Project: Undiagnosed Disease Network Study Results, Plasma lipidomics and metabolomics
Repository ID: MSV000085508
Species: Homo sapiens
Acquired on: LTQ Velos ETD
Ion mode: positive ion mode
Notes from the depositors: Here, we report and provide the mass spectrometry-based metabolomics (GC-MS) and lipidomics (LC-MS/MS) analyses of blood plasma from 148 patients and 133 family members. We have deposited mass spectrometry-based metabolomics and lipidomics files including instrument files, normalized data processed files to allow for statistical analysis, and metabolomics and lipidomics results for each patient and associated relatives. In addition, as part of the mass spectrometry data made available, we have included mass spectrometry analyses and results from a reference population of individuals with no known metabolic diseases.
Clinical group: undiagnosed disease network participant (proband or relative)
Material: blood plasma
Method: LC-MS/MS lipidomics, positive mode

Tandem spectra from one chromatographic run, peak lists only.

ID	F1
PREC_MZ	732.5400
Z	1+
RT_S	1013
(184.0002 999)
(184.9872 253)
(186.0228 102)

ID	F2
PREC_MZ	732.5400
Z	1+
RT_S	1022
(184.0769 999)
(185.0778 258)
(186.0644 110)

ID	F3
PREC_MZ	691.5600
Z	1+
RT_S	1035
(184.0734 999)
(185.0770 277)
(186.0779 126)

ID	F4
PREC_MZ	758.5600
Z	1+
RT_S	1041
(184.0678 999)
(185.0591 257)
(186.0912 101)

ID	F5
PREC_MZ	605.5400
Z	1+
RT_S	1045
(149.1866 58)
(151.1854 38)
(161.1667 46)
(163.1133 70)
(175.1229 57)
(176.1545 38)
(177.1922 46)
(245.2906 67)
(246.2286 46)
(249.1758 58)
(250.2390 54)
(263.1979 217)
(264.2020 216)
(265.2768 94)
(267.2115 113)
(268.2362 84)
(319.2138 223)
(320.2414 316)
(321.3040 91)
(530.4904 96)
(531.5049 91)
(605.5392 999)

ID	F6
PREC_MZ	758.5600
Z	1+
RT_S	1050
(184.0675 999)
(185.0587 272)
(186.0733 127)

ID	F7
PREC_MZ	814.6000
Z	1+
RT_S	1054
(627.5814 109)
(628.6450 187)
(629.5881 999)
(756.5836 294)

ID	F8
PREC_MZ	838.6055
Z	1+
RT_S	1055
(653.6064 999)
(778.6060 408)
(779.5817 83)
(780.6016 497)
(803.6532 42)
(806.6389 41)

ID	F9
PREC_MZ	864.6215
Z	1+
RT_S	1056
(779.5403 999)
(804.6319 174)
(806.5861 182)

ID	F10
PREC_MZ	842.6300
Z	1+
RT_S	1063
(771.5912 62)
(782.5583 62)
(783.6573 123)
(784.6045 999)
(804.5740 864)
(805.6669 254)

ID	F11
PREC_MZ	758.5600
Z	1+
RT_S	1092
(183.9871 999)
(184.9977 259)
(185.9916 115)
(502.2217 46)

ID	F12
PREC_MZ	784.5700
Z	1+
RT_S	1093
(184.0129 999)
(185.0036 181)

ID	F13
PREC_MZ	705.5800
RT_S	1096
(184.0732 999)
(185.0769 261)
(186.0777 104)

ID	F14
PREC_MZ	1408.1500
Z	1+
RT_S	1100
(703.5588 894)
(704.5571 999)
(705.5323 201)
(717.5314 40)
(886.5948 567)
(887.5929 806)
(888.5513 212)

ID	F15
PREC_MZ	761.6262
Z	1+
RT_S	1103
(184.1147 999)
(185.1116 277)
(187.1437 49)
(224.0533 78)
(395.2961 97)
(450.2116 142)
(467.1665 95)
(478.2732 75)
(522.4778 157)
(523.3259 50)
(526.4401 82)
(594.5682 61)
(599.5116 121)
(600.5867 96)
(620.5032 94)
(621.3519 304)
(634.0775 282)
(702.7097 199)
(703.5280 793)
(732.5621 346)
(742.7367 201)
(743.5522 169)

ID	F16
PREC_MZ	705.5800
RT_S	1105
(184.0732 999)
(185.0768 265)
(186.0777 115)

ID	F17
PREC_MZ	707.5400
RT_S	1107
(184.0631 999)
(185.0256 204)
(186.0796 144)
(689.6656 52)

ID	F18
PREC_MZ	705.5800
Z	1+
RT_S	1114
(184.0733 999)
(185.0771 255)
(186.0777 115)

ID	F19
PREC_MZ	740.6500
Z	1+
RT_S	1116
(184.0674 999)
(185.0621 272)
(186.0522 102)
(710.6594 42)
(722.7013 157)

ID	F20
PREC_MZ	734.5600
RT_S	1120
(184.0084 999)
(185.0236 288)
(186.0041 103)

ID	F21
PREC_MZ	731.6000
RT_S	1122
(184.0731 999)
(185.0768 271)
(186.0776 102)

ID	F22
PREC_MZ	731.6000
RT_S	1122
(184.0466 999)
(185.0489 354)
(186.1170 87)
(682.3107 128)
(713.6893 230)

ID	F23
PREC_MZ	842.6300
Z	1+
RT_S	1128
(783.6803 137)
(784.6669 999)
(804.7459 161)
(805.6603 76)

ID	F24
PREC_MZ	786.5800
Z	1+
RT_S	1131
(184.0034 999)
(185.0238 451)
(186.0380 351)
(187.0134 77)
(645.5392 169)
(743.4882 145)

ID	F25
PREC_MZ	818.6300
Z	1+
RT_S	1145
(184.1104 159)
(759.7334 204)
(760.6926 999)
(780.7224 62)

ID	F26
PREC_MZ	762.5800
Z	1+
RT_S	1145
(124.9996 42)
(184.0733 999)
(185.0769 472)
(186.0777 473)
(187.0811 103)

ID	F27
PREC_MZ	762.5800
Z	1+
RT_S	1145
(184.0316 999)
(185.0075 538)
(186.0280 604)
(187.0889 118)

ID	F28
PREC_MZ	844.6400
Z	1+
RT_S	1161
(184.1672 167)
(661.5906 63)
(773.6945 69)
(784.5674 42)
(785.6467 372)
(786.6514 999)
(806.6908 367)
(807.7086 74)

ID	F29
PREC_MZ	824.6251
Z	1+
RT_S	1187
(184.0732 46)
(544.4227 275)
(570.4447 155)
(764.7114 49)
(765.5057 178)
(766.6799 999)
(792.7496 208)

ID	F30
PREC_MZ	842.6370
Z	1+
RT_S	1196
(184.1407 155)
(458.3618 76)
(657.5332 138)
(701.5829 57)
(783.6334 441)
(784.5912 999)
